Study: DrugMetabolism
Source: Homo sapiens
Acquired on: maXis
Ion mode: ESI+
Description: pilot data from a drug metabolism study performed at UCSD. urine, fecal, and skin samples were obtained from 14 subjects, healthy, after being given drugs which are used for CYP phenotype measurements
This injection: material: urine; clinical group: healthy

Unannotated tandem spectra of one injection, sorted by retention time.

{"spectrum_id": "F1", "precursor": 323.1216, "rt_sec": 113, "peakList": [[83.019,82],[164.932,57],[166.069,37],[195.050,69],[207.064,62],[223.126,73],[267.077,43],[278.100,203],[280.138,64],[306.100,176],[308.098,110],[321.181,43],[323.120,999]]}

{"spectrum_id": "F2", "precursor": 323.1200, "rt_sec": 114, "peakList": [[152.029,60],[166.057,74],[176.063,103],[179.055,66],[221.082,120],[228.125,66],[247.244,49],[263.097,49],[270.058,92],[272.081,66],[278.091,72],[279.137,46],[279.170,69],[283.034,52],[295.081,49],[306.094,117],[320.268,46],[321.238,49],[323.119,999]]}

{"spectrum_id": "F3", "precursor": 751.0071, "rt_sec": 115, "peakList": [[190.085,73],[214.917,66],[226.087,76],[238.081,83],[272.121,83],[283.102,145],[286.142,86],[323.121,73],[326.140,80],[338.864,66],[341.127,76],[356.173,93],[375.094,90],[399.105,69],[475.724,100],[514.253,73],[518.583,107],[571.734,90],[591.768,69],[605.779,69],[613.971,93],[631.996,128],[632.290,86],[642.322,66],[658.347,66],[659.945,73],[687.960,104],[688.667,149],[697.896,90],[698.707,73],[704.282,83],[726.002,97],[739.843,76],[745.028,76],[749.031,86],[751.013,999]]}

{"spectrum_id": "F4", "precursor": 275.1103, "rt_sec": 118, "peakList": [[132.034,62],[230.897,83],[258.136,99],[275.110,999]]}

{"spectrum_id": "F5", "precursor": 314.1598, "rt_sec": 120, "peakList": [[85.025,132],[121.019,46],[125.067,50],[144.097,39],[149.056,417],[150.062,39],[153.052,48],[169.096,38],[181.079,27],[196.034,41],[209.077,180],[213.000,39],[213.121,33],[214.980,57],[223.130,45],[237.039,45],[237.075,33],[240.037,53],[241.068,76],[255.091,94],[256.088,50],[269.122,43],[273.062,51],[289.121,48],[296.899,31],[312.156,33],[314.160,999]]}

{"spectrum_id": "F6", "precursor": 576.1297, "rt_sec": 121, "peakList": [[180.065,41],[192.032,88],[218.009,46],[236.024,121],[254.033,167],[327.102,70],[345.116,45],[371.092,58],[397.072,440],[398.075,126],[415.082,999],[416.083,168]]}

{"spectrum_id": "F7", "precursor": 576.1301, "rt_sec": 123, "peakList": [[174.024,77],[180.065,50],[192.031,70],[210.044,50],[218.012,72],[236.023,114],[254.034,121],[327.100,67],[345.113,47],[397.070,473],[398.075,114],[415.081,999],[416.086,227],[417.080,40]]}

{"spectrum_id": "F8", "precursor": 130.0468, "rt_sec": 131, "peakList": [[83.058,22],[84.039,429],[130.046,999]]}

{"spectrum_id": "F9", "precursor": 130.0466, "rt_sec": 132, "peakList": [[83.055,33],[84.039,752],[130.046,999]]}

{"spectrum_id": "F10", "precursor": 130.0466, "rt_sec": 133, "peakList": [[83.054,129],[84.039,640],[125.003,30],[130.047,999]]}

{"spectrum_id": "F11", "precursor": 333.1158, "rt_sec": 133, "peakList": [[91.051,10],[131.030,11],[137.055,14],[138.062,14],[149.058,244],[156.114,19],[167.033,12],[189.085,14],[217.045,11],[219.030,16],[227.021,11],[233.754,11],[245.091,13],[275.113,90],[275.308,11],[276.085,11],[277.091,21],[288.098,11],[314.145,15],[314.167,12],[322.111,17],[333.115,999]]}

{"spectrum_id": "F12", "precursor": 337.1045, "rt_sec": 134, "peakList": [[85.028,28],[103.034,17],[117.011,19],[129.098,20],[131.030,22],[147.077,17],[162.053,188],[163.061,15],[170.118,18],[178.092,16],[195.085,14],[195.991,19],[215.010,16],[222.081,25],[234.117,19],[254.930,28],[258.079,20],[259.018,21],[259.051,26],[259.085,19],[267.125,15],[282.069,20],[289.105,24],[293.115,26],[321.177,15],[333.841,14],[335.000,15],[337.105,999]]}

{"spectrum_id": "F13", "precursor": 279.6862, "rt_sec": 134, "peakList": [[83.015,35],[96.052,42],[97.060,30],[120.078,26],[138.091,39],[147.093,32],[158.942,32],[183.145,39],[194.030,93],[194.114,58],[195.076,23],[197.145,39],[198.953,25],[206.149,252],[207.153,51],[213.907,28],[220.089,28],[221.119,41],[232.094,29],[236.091,30],[268.210,26],[279.689,999]]}

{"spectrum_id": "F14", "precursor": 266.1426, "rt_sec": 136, "peakList": [[84.039,34],[85.024,239],[101.066,15],[103.054,11],[105.028,48],[123.041,22],[129.062,21],[130.048,277],[136.072,48],[144.096,22],[147.075,27],[180.996,11],[187.053,16],[201.113,19],[203.115,13],[207.064,251],[208.066,18],[219.108,13],[222.049,11],[243.085,12],[248.089,26],[248.989,13],[249.094,16],[266.139,999]]}

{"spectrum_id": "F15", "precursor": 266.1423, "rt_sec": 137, "peakList": [[79.050,47],[84.015,40],[84.041,108],[85.024,451],[86.039,42],[94.026,45],[101.068,58],[105.030,135],[107.046,61],[126.024,44],[129.067,82],[130.046,749],[131.048,124],[136.074,65],[144.101,65],[147.076,229],[163.005,63],[181.012,91],[184.100,44],[207.062,999],[208.064,136],[247.056,54],[247.104,101],[248.089,121],[249.150,44],[256.897,44],[262.995,115]]}

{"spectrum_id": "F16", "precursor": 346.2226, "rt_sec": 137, "peakList": [[79.048,54],[87.002,70],[97.026,52],[113.021,148],[117.022,94],[121.023,119],[121.044,70],[121.097,85],[122.033,72],[135.100,58],[139.107,54],[141.016,49],[153.051,858],[155.060,90],[159.028,58],[169.085,92],[177.051,58],[187.098,56],[192.072,54],[200.126,47],[201.116,88],[223.040,49],[227.096,88],[229.094,65],[230.117,61],[232.989,47],[233.059,47],[244.979,63],[246.043,72],[259.130,56],[283.142,49],[308.954,49],[327.189,63],[328.145,88],[331.127,130],[346.224,999]]}

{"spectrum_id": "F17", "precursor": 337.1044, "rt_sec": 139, "peakList": [[137.058,73],[160.086,22],[163.103,21],[165.090,25],[188.074,15],[199.118,20],[211.060,15],[216.052,21],[218.116,15],[223.156,17],[235.133,17],[237.118,17],[253.022,13],[253.063,18],[267.018,12],[273.119,22],[274.124,12],[279.096,15],[281.103,12],[297.016,12],[297.976,17],[316.118,13],[318.979,12],[330.893,17],[335.219,25],[337.105,999]]}

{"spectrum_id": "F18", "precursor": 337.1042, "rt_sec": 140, "peakList": [[84.047,17],[85.023,34],[101.054,18],[117.995,13],[122.055,16],[127.051,13],[137.054,50],[145.048,33],[160.051,11],[179.061,12],[179.140,10],[191.102,14],[238.154,11],[250.938,14],[258.083,17],[281.101,49],[287.116,27],[292.161,14],[296.055,15],[309.020,11],[313.963,15],[317.065,13],[317.108,27],[320.159,15],[321.232,18],[325.081,15],[335.064,16],[335.368,11],[337.105,999]]}

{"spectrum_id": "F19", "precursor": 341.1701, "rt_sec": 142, "peakList": [[105.030,53],[105.066,71],[116.067,41],[119.084,126],[131.082,46],[136.073,191],[138.060,41],[144.098,133],[145.064,64],[149.099,94],[153.086,53],[159.039,64],[162.051,188],[164.068,260],[180.065,161],[211.067,48],[218.083,161],[220.022,46],[223.013,41],[230.063,69],[247.060,83],[264.093,257],[276.063,64],[279.029,46],[282.097,198],[283.115,99],[289.130,48],[294.105,78],[295.091,80],[298.087,53],[299.104,57],[317.104,46],[318.108,44],[324.081,55],[339.103,113],[341.172,999]]}

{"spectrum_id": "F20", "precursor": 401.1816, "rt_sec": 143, "peakList": [[85.060,62],[95.079,148],[107.081,41],[113.058,41],[119.084,46],[121.098,52],[123.075,80],[135.115,62],[141.014,81],[149.092,155],[151.074,54],[163.109,76],[165.127,63],[179.111,45],[189.117,52],[207.136,999],[208.142,123],[223.092,115],[227.131,49],[333.082,46],[399.133,115]]}

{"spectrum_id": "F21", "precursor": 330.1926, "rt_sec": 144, "peakList": [[83.056,41],[85.021,35],[114.049,45],[118.059,30],[123.076,46],[123.115,26],[124.082,27],[136.097,48],[141.015,31],[149.056,243],[151.073,164],[152.076,45],[154.085,132],[163.072,33],[169.083,125],[172.131,27],[176.983,27],[179.049,29],[183.066,35],[195.097,34],[204.038,37],[237.070,30],[253.114,65],[265.062,31],[267.093,31],[270.079,45],[271.118,44],[273.144,40],[276.081,35],[277.220,37],[281.180,26],[295.149,42],[313.132,48],[328.171,120],[328.215,106],[330.191,999]]}

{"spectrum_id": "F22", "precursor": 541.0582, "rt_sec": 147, "peakList": [[156.008,259],[267.132,53],[269.133,54],[269.168,52],[271.032,999],[271.117,53],[272.031,160],[273.026,164],[337.102,40],[538.135,65],[539.124,50]]}

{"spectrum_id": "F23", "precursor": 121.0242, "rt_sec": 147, "peakList": [[78.979,45],[80.020,80],[121.026,999]]}

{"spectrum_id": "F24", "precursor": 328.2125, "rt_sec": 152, "peakList": [[85.023,56],[93.065,55],[107.082,128],[113.072,44],[118.037,46],[120.089,39],[121.097,102],[123.112,41],[131.045,39],[144.099,75],[151.116,36],[153.099,39],[154.081,39],[157.049,34],[159.031,46],[167.105,77],[168.089,48],[172.969,32],[177.087,55],[179.106,50],[189.054,38],[198.085,36],[207.099,36],[225.152,41],[236.099,43],[251.094,58],[253.139,41],[261.098,48],[266.155,39],[267.090,58],[267.202,51],[268.955,44],[269.142,60],[293.133,43],[311.192,46],[328.212,999]]}

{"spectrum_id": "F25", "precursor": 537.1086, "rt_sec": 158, "peakList": [[120.077,31],[213.040,29],[219.103,124],[220.129,32],[249.078,29],[249.145,33],[254.192,32],[271.079,40],[273.188,28],[284.999,28],[287.055,31],[288.028,31],[291.131,172],[293.060,47],[298.065,28],[301.222,33],[315.071,193],[317.064,75],[317.092,42],[324.074,39],[332.065,31],[337.097,58],[343.066,397],[344.067,78],[344.214,44],[345.061,145],[360.082,29],[361.076,209],[361.141,33],[362.082,71],[363.081,70],[476.994,31],[505.062,28],[515.201,33],[535.315,34],[537.108,999]]}

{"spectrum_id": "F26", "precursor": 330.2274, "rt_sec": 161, "peakList": [[85.024,116],[105.028,54],[110.102,70],[121.061,54],[123.113,302],[133.082,61],[142.944,93],[144.073,52],[144.094,57],[149.059,198],[151.135,61],[153.129,93],[154.088,73],[155.105,52],[163.119,52],[167.099,145],[169.123,79],[170.079,77],[171.059,68],[173.094,52],[187.113,59],[191.143,57],[209.120,98],[217.102,61],[223.138,75],[243.084,61],[244.119,66],[253.149,100],[263.117,73],[269.139,59],[283.084,68],[284.127,57],[287.109,57],[295.159,75],[328.208,145],[330.230,999]]}

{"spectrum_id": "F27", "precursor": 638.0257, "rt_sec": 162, "peakList": [[117.063,80],[145.058,140],[159.108,63],[185.166,55],[186.087,88],[214.081,197],[232.092,281],[285.154,142],[286.160,62],[303.167,183],[313.146,206],[331.164,268],[427.242,72],[444.245,62],[465.741,113],[466.236,58],[486.303,113],[543.330,224],[544.318,109],[545.331,73],[572.308,66],[590.000,70],[590.395,61],[613.369,80],[613.869,116],[628.842,138],[632.023,107],[632.357,130],[632.690,68],[638.025,999]]}

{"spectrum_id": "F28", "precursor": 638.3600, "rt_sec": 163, "peakList": [[145.059,65],[159.115,71],[175.125,57],[214.081,75],[232.092,169],[244.092,53],[285.157,145],[303.168,65],[304.190,49],[313.150,163],[314.154,68],[331.117,53],[331.178,121],[443.122,82],[444.255,124],[486.293,86],[515.289,72],[515.756,65],[543.320,229],[544.048,54],[570.352,60],[571.813,120],[572.324,81],[591.405,57],[613.363,110],[613.414,51],[629.832,64],[632.020,149],[632.360,201],[632.683,71],[636.342,54],[638.358,999]]}

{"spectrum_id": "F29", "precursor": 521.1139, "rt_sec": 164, "peakList": [[84.075,39],[155.104,27],[166.021,34],[171.093,27],[203.077,35],[251.185,33],[265.133,35],[271.204,34],[275.107,27],[281.140,27],[297.062,48],[307.122,40],[311.031,28],[312.072,31],[326.063,30],[327.069,63],[329.217,61],[334.103,32],[337.108,71],[338.101,35],[339.190,37],[343.082,39],[344.079,81],[345.082,602],[345.202,27],[346.088,67],[347.075,115],[348.082,91],[361.072,33],[400.959,31],[404.489,41],[407.124,79],[423.171,31],[502.204,45],[518.111,90],[521.109,999]]}

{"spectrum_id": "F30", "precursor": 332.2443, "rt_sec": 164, "peakList": [[85.026,88],[113.050,42],[123.078,46],[131.080,82],[144.097,54],[149.059,537],[150.042,46],[151.087,50],[153.050,42],[153.123,78],[155.976,48],[165.020,44],[169.080,50],[170.064,78],[171.056,42],[184.062,52],[211.063,48],[250.144,40],[253.140,142],[254.118,46],[254.162,42],[255.157,66],[256.169,68],[258.131,86],[262.041,56],[273.068,52],[273.176,64],[277.155,42],[283.088,48],[297.218,44],[298.150,50],[299.149,42],[301.130,42],[315.235,42],[330.228,513],[332.240,999]]}

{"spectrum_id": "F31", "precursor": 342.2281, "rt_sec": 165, "peakList": [[81.063,22],[85.022,32],[95.080,18],[119.080,18],[121.098,18],[123.114,30],[135.115,38],[139.108,42],[140.113,16],[144.096,25],[146.095,16],[149.094,18],[153.122,34],[163.072,68],[163.111,108],[165.127,34],[170.040,20],[181.122,31],[185.112,18],[187.129,17],[194.958,18],[200.088,37],[209.077,20],[210.118,16],[231.065,24],[267.161,36],[268.155,16],[283.158,25],[287.899,17],[288.050,26],[306.189,16],[325.089,17],[325.111,20],[326.221,16],[327.183,22],[342.226,999]]}

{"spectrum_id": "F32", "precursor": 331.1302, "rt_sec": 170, "peakList": [[85.023,13],[95.083,9],[109.096,9],[120.074,13],[141.125,13],[142.123,9],[144.101,8],[149.057,57],[150.056,10],[150.088,26],[151.113,8],[157.051,11],[165.022,9],[168.101,13],[169.119,10],[180.035,9],[191.099,8],[219.139,8],[230.128,8],[253.141,21],[254.147,8],[258.131,9],[271.147,10],[272.149,20],[273.154,21],[283.131,38],[284.131,18],[285.086,10],[297.150,8],[298.148,24],[299.160,12],[316.110,34],[329.119,13],[329.153,10],[329.212,12],[331.130,999]]}

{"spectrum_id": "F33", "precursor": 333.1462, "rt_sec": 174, "peakList": [[85.026,28],[120.077,42],[135.115,25],[149.054,54],[150.089,128],[151.094,29],[152.088,73],[153.092,18],[168.101,30],[171.135,15],[182.061,355],[183.066,39],[205.130,16],[253.191,16],[255.162,15],[271.207,24],[283.124,18],[285.149,17],[290.095,19],[291.122,21],[296.209,17],[300.166,76],[301.174,25],[313.219,29],[331.136,96],[331.226,98],[333.146,999]]}

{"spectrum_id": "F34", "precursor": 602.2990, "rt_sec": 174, "peakList": [[126.050,57],[138.051,319],[144.061,75],[161.128,52],[168.065,228],[186.076,273],[204.086,999],[205.087,59],[206.096,65],[222.097,93],[224.106,47],[283.243,92],[284.883,41],[298.148,41],[313.239,46],[331.228,273],[332.188,41],[349.256,52],[350.248,55],[507.253,45],[525.268,56],[599.262,47]]}

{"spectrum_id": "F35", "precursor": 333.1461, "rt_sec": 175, "peakList": [[120.081,17],[130.051,24],[135.112,15],[136.073,10],[139.111,11],[148.061,11],[149.059,97],[150.088,106],[151.095,50],[152.087,87],[161.131,12],[168.100,35],[175.079,15],[182.062,217],[183.065,32],[184.060,20],[232.995,12],[253.191,10],[259.143,10],[285.148,13],[291.119,19],[295.151,12],[295.200,17],[298.150,13],[299.161,23],[300.167,82],[301.122,17],[301.169,14],[304.122,10],[313.072,11],[313.164,13],[313.219,10],[314.223,15],[331.129,97],[331.224,94],[333.146,999]]}

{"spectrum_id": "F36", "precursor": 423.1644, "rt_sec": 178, "peakList": [[135.080,53],[141.019,62],[142.015,52],[149.058,75],[151.073,999],[152.072,142],[159.027,97],[161.130,53],[177.159,50],[203.146,88],[205.120,45],[211.109,48],[217.120,88],[222.109,265],[225.120,47],[229.116,85],[230.086,55],[243.180,50],[244.856,65],[245.080,67],[245.116,142],[247.131,498],[248.136,88],[249.143,47],[250.154,45],[265.114,52],[273.072,135],[275.131,87],[291.088,130],[301.111,45],[309.095,58],[363.220,60],[387.147,77],[406.303,63],[421.247,58],[423.165,225]]}

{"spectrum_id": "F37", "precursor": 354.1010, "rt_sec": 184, "peakList": [[147.080,46],[161.055,46],[171.044,52],[189.053,224],[190.057,61],[269.003,55],[274.143,999],[275.147,154],[354.101,903]]}

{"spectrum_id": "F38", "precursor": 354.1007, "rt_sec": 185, "peakList": [[112.070,43],[133.063,38],[151.095,81],[153.160,53],[154.129,55],[161.061,79],[165.089,60],[175.113,43],[177.080,65],[177.129,38],[188.043,93],[189.052,268],[190.056,48],[198.097,86],[219.165,48],[222.154,79],[232.974,53],[237.019,48],[255.209,53],[256.133,98],[269.009,77],[271.016,65],[273.209,50],[274.142,762],[275.147,276],[296.147,38],[301.215,60],[308.271,57],[319.117,60],[338.189,55],[338.232,67],[352.210,60],[354.103,999]]}

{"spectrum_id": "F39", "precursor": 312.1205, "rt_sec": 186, "peakList": [[85.024,251],[251.127,144],[252.130,48],[310.202,999],[312.119,346]]}

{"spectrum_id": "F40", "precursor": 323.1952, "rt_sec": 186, "peakList": [[75.092,119],[149.088,35],[159.087,34],[171.080,76],[204.072,35],[207.981,24],[213.127,79],[214.100,46],[214.127,49],[224.132,29],[227.140,111],[228.133,24],[232.995,59],[247.170,26],[255.102,30],[256.198,34],[258.171,34],[263.054,24],[263.156,32],[270.115,67],[271.207,26],[279.012,34],[287.215,35],[287.243,34],[303.052,32],[307.184,49],[311.090,30],[321.131,143],[323.197,999]]}
